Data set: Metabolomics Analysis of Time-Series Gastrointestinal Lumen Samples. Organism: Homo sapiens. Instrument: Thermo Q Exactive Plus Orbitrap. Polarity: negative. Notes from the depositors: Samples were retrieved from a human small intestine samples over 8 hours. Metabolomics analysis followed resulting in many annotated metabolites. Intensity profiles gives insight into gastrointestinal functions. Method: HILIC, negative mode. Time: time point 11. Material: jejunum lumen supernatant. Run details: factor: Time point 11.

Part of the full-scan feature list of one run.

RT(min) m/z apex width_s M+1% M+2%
9.60 179.141 1.2e5 4 - -
9.60 330.141 8.7e4 3 - -
9.61 255.109 3.3e5 3 13 -
9.61 78.957 2.7e5 5 - -
9.61 145.060 1.9e5 4 - -
9.61 260.088 1.7e5 2 - -
9.61 241.091 1.3e5 4 - -
9.61 521.326 1.1e5 2 - -
9.61 191.004 1.0e5 5 - -
9.61 132.029 4.2e5 7 - -
9.61 270.156 2.0e5 7 14 -
9.61 289.114 1.5e5 5 - -
9.62 218.077 7.0e5 2 8 -
9.62 242.150 1.5e5 7 18 -
9.62 359.131 1.4e5 2 - -
9.62 533.170 1.3e5 3 21 -
9.63 355.087 8.7e4 3 - -
9.63 61.019 1.5e5 3 - -
9.64 131.081 5.5e5 3 - -
9.65 346.136 2.0e5 4 13 -
9.66 245.088 4.1e5 2 8 -
9.66 211.082 3.8e5 3 13 22
9.66 248.088 2.7e5 3 8 7
9.66 239.076 1.2e5 20 - -
9.66 649.266 8.9e4 3 40 -
9.66 274.104 8.8e4 3 - -
9.67 165.039 6.9e5 14 - -
9.67 149.044 4.3e5 11 - -
9.67 133.049 2.6e5 5 10 5
9.67 319.125 1.8e5 3 13 -
9.67 153.147 1.6e5 3 - -
9.67 209.065 1.6e5 31 - -
9.67 409.121 1.3e5 3 19 -
9.67 332.031 1.0e5 2 10 -
9.67 196.053 8.7e4 16 24 -
9.68 96.968 5.8e5 9 - -
9.68 346.124 2.0e5 5 14 -
9.68 387.162 1.7e5 2 14 -
9.68 75.007 1.3e5 14 - -
9.68 78.957 2.3e5 5 - -
9.68 334.124 1.2e5 2 - -
9.69 225.098 7.0e5 3 10 -
9.69 87.007 1.1e5 12 - -
9.69 406.157 1.0e5 2 - -
9.69 347.119 9.8e4 3 - -
9.70 275.099 4.8e5 3 13 -
9.70 260.088 1.1e5 4 - -
9.71 320.109 2.5e5 3 12 -
9.71 132.029 2.4e5 6 - -
9.71 379.172 9.7e4 6 18 -
9.72 89.023 3.7e5 6 - -
9.72 258.038 1.3e5 2 - -
9.73 327.092 1.0e5 23 - -
9.73 283.104 8.5e4 3 - -
9.73 338.084 2.2e5 3 12 13
9.73 191.045 1.5e5 8 - -
9.73 499.129 1.3e5 2 27 -
9.73 116.024 9.2e4 14 - -
9.74 371.118 4.8e5 26 15 4
9.74 201.050 2.5e5 3 9 6
9.74 219.061 2.2e5 3 4 -
9.74 361.135 1.4e5 2 - -
9.75 87.007 9.7e4 33 - -
9.77 101.023 1.7e5 2 - -
9.77 191.009 8.5e4 2 - -
9.78 216.134 8.9e4 3 - -
9.79 241.093 2.5e5 3 9 -
9.80 711.219 6.2e5 2 30 9
9.80 665.213 4.1e5 2 30 8
9.80 545.150 3.2e5 26 28 -
9.80 133.013 1.9e5 12 - -
9.80 221.066 1.2e5 11 - -
9.82 341.108 6.8e5 3 13 3
9.82 89.023 3.7e5 16 - -
9.82 246.145 2.6e5 4 - -
9.82 533.171 7.2e5 3 19 6
9.83 211.082 2.3e5 4 - -
9.83 146.922 2.1e5 5 - -
9.84 282.120 2.1e5 3 14 -
9.84 192.927 1.4e5 5 - -
9.84 102.932 1.2e5 6 - -
9.85 148.917 1.0e5 4 - -
9.85 317.146 2.9e5 7 14 -
9.86 154.061 3.8e5 10 - -
9.86 268.104 2.5e5 3 9 -
9.86 362.131 1.1e5 2 - -
9.88 711.219 6.1e5 3 27 10
9.89 202.118 1.2e5 4 12 -
9.90 112.984 3.3e5 7 2 -
9.90 191.102 1.5e5 9 - -
9.91 116.024 8.8e4 43 - -
9.91 135.028 5.8e5 4 - -
9.91 191.004 1.3e5 2 - -
9.92 274.140 1.0e5 3 - -
9.93 101.023 1.4e5 2 - -
9.95 191.004 9.6e4 1 - -
9.96 232.129 1.4e5 3 13 -
9.97 331.983 3.3e5 22 - -
9.98 191.007 1.5e5 3 - -
9.98 712.222 1.1e5 4 26 -
9.99 193.059 2.7e5 28 - -
9.99 135.028 5.0e5 2 - -
9.99 133.013 2.0e5 6 - -
9.99 191.104 1.5e5 2 - -
10.00 405.100 2.2e5 7 18 -
10.00 259.043 2.0e5 9 - -
10.00 259.140 1.1e5 3 - -
10.01 191.045 1.7e5 21 - -
10.01 191.101 1.5e5 6 - -
10.02 243.041 1.4e5 4 5 11
10.03 191.006 1.6e5 6 6 -
10.04 133.013 3.2e5 3 - -
10.04 98.954 2.1e5 2 - -
10.04 191.106 1.4e5 5 5 -
10.04 191.009 1.2e5 2 - -
10.05 135.028 6.7e5 3 - -
10.05 216.908 1.5e5 1 - -
10.05 289.032 1.1e5 12 - -
10.06 194.926 3.1e5 2 - -
10.06 289.023 1.9e5 2 - -
10.06 405.117 1.9e5 2 16 -
10.06 451.054 1.6e5 2 - -
10.06 453.054 1.0e5 2 - -
10.06 191.019 6.9e5 3 9 -
10.06 355.087 3.6e5 2 16 -
10.06 133.013 3.4e5 2 - -
10.06 191.047 1.9e5 15 - -
10.06 763.181 1.6e5 2 25 -
10.08 145.097 1.2e5 6 - -
10.08 132.866 1.2e5 23 - -
10.09 114.987 8.6e4 1 - -
10.10 89.023 3.5e5 8 - -
10.11 857.277 3.3e5 3 32 12
10.11 503.161 2.0e5 4 23 -
10.11 545.171 1.1e5 3 19 -
10.11 73.913 8.8e4 4 - -
10.11 130.982 6.3e5 4 - -
10.11 114.987 5.0e5 2 2 16
10.11 701.190 3.4e5 5 29 42
10.12 101.023 1.6e5 3 - -
10.12 116.927 8.9e4 17 - -
10.13 373.010 1.0e5 5 32 26
10.13 132.980 9.5e4 4 - -
10.13 146.937 1.2e5 19 - -
10.13 96.959 3.5e5 3 - -
10.14 132.866 1.7e5 1 - -
10.15 305.036 1.8e5 10 17 12
10.15 259.030 8.8e4 11 - -
10.17 75.007 1.2e5 4 - -
10.17 96.959 2.3e5 4 - -
10.17 114.987 2.1e5 2 - -
10.17 101.023 1.4e5 1 - -
10.18 326.048 9.9e4 4 - -
10.19 96.968 1.7e5 2 - -
10.20 135.028 1.7e5 1 - -
10.20 135.047 1.2e5 16 - -
10.21 96.968 1.7e5 1 - -
10.22 191.008 1.0e5 2 - -
10.22 135.028 1.9e5 3 - -
10.22 132.866 1.8e5 5 - -
10.23 96.968 1.8e5 4 - -
10.23 89.023 3.4e5 4 - -
10.23 695.224 1.1e5 2 29 -
10.24 549.166 1.7e5 2 22 -
10.24 130.982 1.7e5 1 - -
10.24 191.104 1.0e5 14 - -
10.25 132.866 1.8e5 2 - -
10.25 96.959 1.8e5 4 - -
10.25 146.937 1.5e5 7 - -
10.25 191.004 9.3e4 2 10 -
10.26 101.023 1.3e5 3 - -
10.27 135.028 2.3e5 2 - -
10.28 191.007 1.0e5 3 - -
10.29 96.968 1.7e5 1 - -
10.29 191.019 9.4e4 14 - -
10.29 827.266 3.7e5 3 36 13
10.29 135.028 2.4e5 1 5 -
10.29 133.013 1.4e5 4 - -
10.29 75.007 1.1e5 1 - -
10.30 101.023 1.4e5 2 - -
10.30 96.959 1.3e5 3 - -
10.32 146.937 1.8e5 4 - -
10.32 545.150 9.3e4 13 - -
10.33 112.984 3.5e5 17 - -
10.33 132.866 2.1e5 5 - -
10.33 191.004 8.8e4 5 - -
10.33 96.968 1.6e5 2 - -
10.34 89.023 3.3e5 2 - -
10.34 146.937 1.8e5 1 - -
10.34 101.023 1.2e5 1 - -
10.36 598.184 9.2e4 2 49 -
10.36 96.968 1.6e5 1 - -
10.37 146.937 1.9e5 2 - -
10.37 101.023 1.3e5 2 3 -
10.37 331.983 9.4e4 13 - -
10.38 406.104 9.5e4 8 - -
10.38 112.984 3.9e5 3 - -
10.38 96.968 1.7e5 2 - -
10.40 96.959 1.1e5 10 - -
10.40 96.968 1.6e5 2 - -
10.40 101.023 1.3e5 4 - -
10.41 405.100 5.9e5 8 - -
10.41 132.866 2.7e5 9 - -
10.41 353.107 1.7e5 30 - -
10.41 75.007 1.0e5 9 - -
10.41 191.101 9.1e4 2 - -
10.42 146.937 2.6e5 4 - -
10.42 679.211 8.9e4 2 57 -
10.43 165.039 6.8e5 5 - -
10.45 321.013 2.2e5 24 - -
10.45 146.960 2.0e5 3 - -
10.46 75.007 9.7e4 2 - -
10.47 146.960 2.2e5 2 - -
10.47 175.958 1.8e5 27 - -
10.48 89.023 3.1e5 2 5 3
10.49 304.913 3.9e5 24 - -
10.49 101.023 1.2e5 3 - -
10.50 146.937 2.9e5 4 - -
10.50 178.948 1.2e5 26 - -
10.51 132.866 2.3e5 1 - -
10.53 89.023 2.9e5 2 - -
10.53 158.977 2.3e5 1 - -
10.53 96.968 1.4e5 3 - -
10.53 259.043 4.2e5 41 11 -
10.53 112.984 3.8e5 8 - -
10.53 146.937 3.1e5 1 - -
10.53 132.866 2.8e5 2 - -
10.53 162.838 1.0e5 2 - -
10.53 75.007 9.3e4 4 - -
10.53 160.841 9.3e4 4 - -
10.53 126.879 9.2e4 4 - -
10.53 249.014 8.9e4 12 - -
10.56 146.960 2.0e5 2 - -
10.56 102.947 1.4e5 14 - -
10.56 96.968 1.4e5 4 - -
10.56 101.023 1.2e5 2 - -
10.57 598.184 1.4e5 2 45 -
10.57 165.039 7.3e5 9 - -
10.57 146.937 3.6e5 3 - -
10.59 75.007 9.2e4 12 - -
10.60 146.960 1.9e5 6 - -
10.60 242.943 1.5e5 85 - -
10.61 146.937 3.7e5 2 - -
10.61 89.023 3.0e5 2 - -
10.61 102.947 1.4e5 1 - -
10.61 101.023 1.2e5 2 - -
10.62 89.023 3.2e5 3 4 -
10.63 102.947 1.5e5 2 - -
10.64 679.211 1.2e5 3 73 -
10.64 656.208 9.7e4 2 57 -
10.64 146.937 4.1e5 2 - -
10.64 101.023 1.3e5 1 - -
10.65 162.838 1.1e5 5 - -
10.66 165.039 4.6e5 2 - -
10.66 132.866 3.3e5 10 - -
10.66 146.937 4.3e5 3 - -
10.67 96.968 1.3e5 1 - -
10.67 146.960 1.6e5 20 - -
10.68 126.880 1.1e5 1 - -
10.70 96.968 1.4e5 3 - -
10.71 101.023 1.2e5 2 - -
10.73 146.937 4.2e5 2 - -
10.73 96.968 1.4e5 2 - -
10.75 162.838 1.8e5 6 - -
10.75 101.023 1.1e5 4 - -
10.76 89.023 2.8e5 5 - -
10.77 96.968 1.3e5 2 - -
10.79 146.937 4.4e5 3 - -
10.79 102.947 1.8e5 8 - -
10.80 162.838 1.9e5 2 - -
10.80 96.968 1.3e5 2 - -
10.80 126.879 1.2e5 8 - -
10.80 101.023 1.1e5 2 - -
10.81 89.023 2.9e5 2 - -
10.81 101.023 1.1e5 2 4 -
10.82 96.968 1.3e5 1 - -
10.83 146.937 4.7e5 3 - -
10.83 89.023 2.6e5 2 - -
10.83 96.968 1.3e5 2 - -
10.84 126.879 1.3e5 4 - -
10.85 75.007 8.8e4 1 - -
10.86 165.039 2.8e5 2 - -
10.86 89.023 2.8e5 2 4 6
10.86 96.968 1.3e5 1 - -
10.87 146.937 4.6e5 1 - -
10.87 162.838 2.0e5 3 - -
10.88 146.937 4.8e5 2 - -
10.89 162.838 2.2e5 2 - -
10.90 126.879 1.3e5 2 2 -
10.90 96.968 1.3e5 2 - -
10.90 165.039 2.7e5 17 - -
10.91 146.937 5.0e5 1 - -
10.91 101.023 1.1e5 2 - -
10.92 160.841 3.0e5 13 - -
10.92 162.838 2.7e5 2 - -
10.92 102.947 1.8e5 9 - -
10.92 128.876 1.0e5 6 - -
10.92 126.879 1.5e5 3 - -
10.93 96.968 1.3e5 1 - -
10.93 101.023 1.1e5 2 - -
10.93 162.838 2.7e5 3 - -
10.93 75.007 8.6e4 6 - -
10.94 96.968 1.3e5 3 - -
10.95 126.879 1.5e5 3 - -
10.95 146.937 4.9e5 2 - -
10.95 89.023 2.5e5 3 - -
10.96 320.885 1.5e5 100 - -
10.97 102.947 1.8e5 1 - -
10.98 96.968 1.2e5 3 - -
10.98 162.838 2.8e5 1 - -
10.98 102.947 1.9e5 1 - -
10.99 146.937 5.1e5 4 - -
11.00 126.879 1.4e5 3 3 -
11.01 96.968 1.3e5 2 - -
11.02 101.023 1.0e5 3 - -
11.03 146.960 1.1e5 35 - -
11.03 162.838 3.2e5 3 - -
11.04 96.968 1.3e5 2 - -
11.05 89.023 2.7e5 2 - -
11.05 126.879 1.6e5 3 2 -
11.05 101.023 1.1e5 2 - -
11.05 162.838 3.2e5 1 - -
11.06 160.841 3.5e5 6 - -
11.07 146.937 5.1e5 4 - -
11.08 96.968 1.3e5 3 - -
11.09 89.023 2.8e5 1 - -
11.09 146.937 5.0e5 2 - -
11.09 102.947 1.9e5 2 - -
11.10 126.879 1.7e5 4 - -
11.10 101.023 1.1e5 1 - -
11.10 128.876 1.0e5 3 - -
11.10 75.007 8.6e4 5 - -
11.11 89.023 2.6e5 2 - -
11.13 96.968 1.3e5 3 - -
11.14 126.879 1.7e5 2 - -
11.14 128.876 1.1e5 2 - -
11.14 146.937 5.3e5 1 - -
11.15 128.876 1.1e5 2 - -
11.16 101.023 9.9e4 2 - -
11.17 89.023 2.8e5 2 - -
11.18 96.968 1.3e5 2 - -
11.19 165.039 1.5e5 17 - -
11.19 126.879 1.9e5 2 2 60
11.19 162.838 4.4e5 8 - -
11.19 102.947 2.0e5 3 3 -
11.19 75.007 8.4e4 2 - -
11.20 146.937 5.4e5 4 - -
11.20 101.023 1.0e5 2 - -
11.21 89.023 2.6e5 2 - -
11.22 96.968 1.3e5 3 - -
11.22 146.937 5.4e5 1 - -
11.23 102.947 2.0e5 2 - -
11.24 89.023 2.7e5 1 - -
11.24 146.937 5.2e5 1 - -
11.24 101.023 9.9e4 1 - -
11.24 75.007 8.8e4 1 - -
11.25 128.876 1.2e5 2 - -
11.25 102.947 2.1e5 2 - -
11.25 101.023 9.9e4 3 - -
11.27 146.937 5.6e5 3 - -
11.27 126.879 2.0e5 5 4 -
11.27 96.968 1.3e5 4 - -
11.28 89.023 2.6e5 3 - -
11.28 162.838 4.7e5 6 - -
11.28 128.876 1.3e5 2 - -
11.29 168.835 1.4e5 77 - -
11.30 101.023 9.4e4 1 - -
11.31 101.023 9.9e4 3 - -
11.32 126.879 2.0e5 2 - -
11.34 162.838 5.1e5 4 - -
11.34 132.866 4.3e5 39 - -
11.34 172.829 1.2e5 76 - -
11.36 96.968 1.2e5 1 - -
11.36 102.947 2.2e5 3 - -
11.36 152.977 1.2e5 13 - -
11.36 126.879 2.0e5 3 - -
11.37 101.023 9.9e4 2 7 -
11.38 146.937 5.9e5 6 - -
11.39 152.977 1.4e5 3 - -
11.39 162.838 5.5e5 6 - -
11.39 170.832 2.3e5 75 - -
11.39 102.947 2.2e5 1 - -
11.39 128.876 1.3e5 5 - -
11.40 126.879 2.1e5 2 - -
11.40 146.937 6.1e5 1 - -
11.41 101.023 9.6e4 3 - -
11.41 136.908 8.7e4 2 - -
11.42 146.937 5.9e5 1 - -
11.42 89.023 2.7e5 3 - -
11.42 152.977 1.3e5 1 - -
11.42 102.947 2.4e5 6 - -
11.42 96.968 1.3e5 5 - -
11.43 126.879 2.0e5 2 - -
11.45 128.876 1.2e5 2 - -
11.45 101.023 9.2e4 1 - -
11.46 126.879 2.1e5 2 - -
11.47 152.977 1.5e5 3 - -
11.47 128.876 1.3e5 2 - -
11.47 101.023 9.2e4 1 - -
11.47 146.937 6.1e5 6 - -
